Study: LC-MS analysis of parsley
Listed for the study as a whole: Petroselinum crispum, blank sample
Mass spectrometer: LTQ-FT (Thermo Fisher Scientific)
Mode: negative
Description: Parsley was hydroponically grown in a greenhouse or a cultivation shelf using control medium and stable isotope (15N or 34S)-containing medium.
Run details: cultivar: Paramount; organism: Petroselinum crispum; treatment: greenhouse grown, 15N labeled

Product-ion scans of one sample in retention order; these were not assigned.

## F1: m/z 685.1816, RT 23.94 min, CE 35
667.247:100 521.209:25 581.288:18 625.131:16 538.976:11 666.619:5 303.186:5

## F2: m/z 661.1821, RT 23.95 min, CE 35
630.225:100 472.185:37 586.297:26 629.211:24 471.258:24 585.165:21 568.272:20 644.256:19 514.274:15 601.886:13 620.365:11 453.219:5 496.110:5 513.196:4 643.208:4

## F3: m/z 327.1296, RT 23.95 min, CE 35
281.166:100

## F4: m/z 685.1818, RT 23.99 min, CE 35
667.157:100 521.310:22 581.216:17 625.032:10 538.997:8 303.025:7 345.041:7

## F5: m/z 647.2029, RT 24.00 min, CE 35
605.193:100 587.177:87 615.257:58 415.116:45 397.044:23 515.373:18 511.218:17 629.122:12 471.365:11 265.113:10 529.192:9 537.255:9 555.315:8 379.250:8 498.949:7 573.215:7 472.689:6 569.332:5 283.102:5 603.744:4 557.173:4 401.043:4

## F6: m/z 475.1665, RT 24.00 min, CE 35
429.263:100 385.268:11

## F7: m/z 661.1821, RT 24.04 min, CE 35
629.196:100 471.209:58 585.216:40 513.275:22 643.296:18 567.183:14 601.250:10 619.279:8 453.240:6 642.691:5 435.263:4 429.314:4

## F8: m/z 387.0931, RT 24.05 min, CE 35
341.107:100 224.982:95 152.955:80 267.098:41 197.077:39 122.960:10 138.058:8 369.027:7 327.159:6

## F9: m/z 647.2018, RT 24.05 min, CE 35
587.187:100 605.296:76 615.173:52 471.284:45 629.276:33 571.193:24 415.228:19 397.067:16 283.239:15 265.058:15 529.192:13 499.267:8 515.151:7 511.088:6 573.197:5 597.328:5 585.241:4 379.290:4

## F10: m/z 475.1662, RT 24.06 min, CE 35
429.252:100 385.029:19 457.052:7

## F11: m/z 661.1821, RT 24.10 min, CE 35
629.155:100 471.238:85 585.250:53 643.238:36 513.221:22 619.365:9 601.285:9 567.407:9 453.190:7 435.139:5 495.099:5 411.237:4

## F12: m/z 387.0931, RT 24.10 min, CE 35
225.104:100 341.096:98 153.048:89 197.007:47 267.171:42 138.100:15 327.119:9 122.943:8 162.930:5 297.087:4 195.069:4

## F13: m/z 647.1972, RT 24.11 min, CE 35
471.282:100 629.196:63 605.284:51 587.273:48 615.229:19 499.188:16 571.101:14 481.252:12 415.148:11 439.166:10 586.663:9 553.145:8 397.086:8 421.093:8 379.290:7 429.251:6 265.147:6 529.155:5 585.170:4 457.140:4

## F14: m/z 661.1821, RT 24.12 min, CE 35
630.323:100 472.269:46 644.307:37 586.308:34 629.583:26 471.237:25 512.932:17 514.294:12 585.521:11 411.026:10 567.367:10 453.477:7 602.344:7 568.219:6 620.190:6 454.265:5 393.974:4 387.417:4

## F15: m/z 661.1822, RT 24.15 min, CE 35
629.228:100 471.221:73 585.279:45 513.129:28 643.112:27 601.364:10 453.309:10 619.272:9 567.371:8 495.215:7

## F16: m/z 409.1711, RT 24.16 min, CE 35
363.134:100 179.052:4

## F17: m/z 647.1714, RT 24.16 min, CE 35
471.219:100 605.323:59 587.137:52 629.272:45 571.323:15 415.157:14 615.361:14 499.180:13 439.057:10 585.220:10 421.082:8 481.235:8 397.314:7 411.191:7 553.168:6 457.228:6 379.435:6 367.223:5 529.316:5

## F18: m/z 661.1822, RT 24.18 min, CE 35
630.334:100 471.198:82 629.585:77 472.190:74 586.247:52 643.818:30 568.171:30 585.291:28 514.144:26 644.458:20 602.125:14 513.258:9 612.385:9 496.416:9 412.115:7 584.640:6 543.457:6 620.304:5 454.033:5 542.267:5 420.988:5 544.090:5 429.283:5 495.228:5 411.164:4

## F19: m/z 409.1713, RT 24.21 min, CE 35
363.078:100 178.989:9

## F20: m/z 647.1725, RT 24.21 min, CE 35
471.296:100 605.269:69 629.210:61 587.343:59 571.225:26 615.306:19 439.208:12 555.304:9 480.975:8 499.078:8 415.139:8 411.103:7 553.265:7 568.572:7 457.187:7 569.379:6 585.256:6 379.118:6 573.321:5 429.104:5 397.126:5 265.128:5 421.088:5 511.248:4

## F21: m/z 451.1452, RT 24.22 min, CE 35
243.105:100 195.097:52 404.685:25 433.149:9 388.389:4

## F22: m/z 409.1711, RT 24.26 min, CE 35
363.107:100 178.990:13

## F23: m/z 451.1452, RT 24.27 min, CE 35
243.048:100 195.127:58 404.680:21 433.202:19 406.864:8 295.307:7 207.105:6 333.008:5 391.281:5 409.437:4

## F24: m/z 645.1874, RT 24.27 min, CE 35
585.239:100 513.193:42 567.224:32 453.157:13 603.309:10 435.393:5

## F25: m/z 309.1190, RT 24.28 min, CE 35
146.952:100 275.177:71 291.128:63 257.132:56 129.079:42 160.952:15 179.048:14 187.114:14 180.984:13 101.049:7 263.126:7 119.116:7 112.907:7 213.196:6 265.194:6 143.071:5 189.070:5 247.151:4

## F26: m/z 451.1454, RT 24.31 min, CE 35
243.023:100 195.118:76 404.772:19 433.143:10 180.031:10 406.931:6 303.260:5 295.120:5 404.165:5

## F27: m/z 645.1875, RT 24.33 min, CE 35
585.213:100 513.222:44 567.252:38 453.179:13 603.265:10 381.222:6 435.180:6

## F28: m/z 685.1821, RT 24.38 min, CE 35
667.119:100 581.226:19 521.320:16 539.030:11 625.273:7 303.075:5 363.035:5 321.114:5 437.113:5

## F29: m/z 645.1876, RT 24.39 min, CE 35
585.237:100 513.229:33 567.098:30 603.317:10

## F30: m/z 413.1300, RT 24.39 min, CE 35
367.210:100 395.118:11 353.100:8 297.073:5 351.284:4
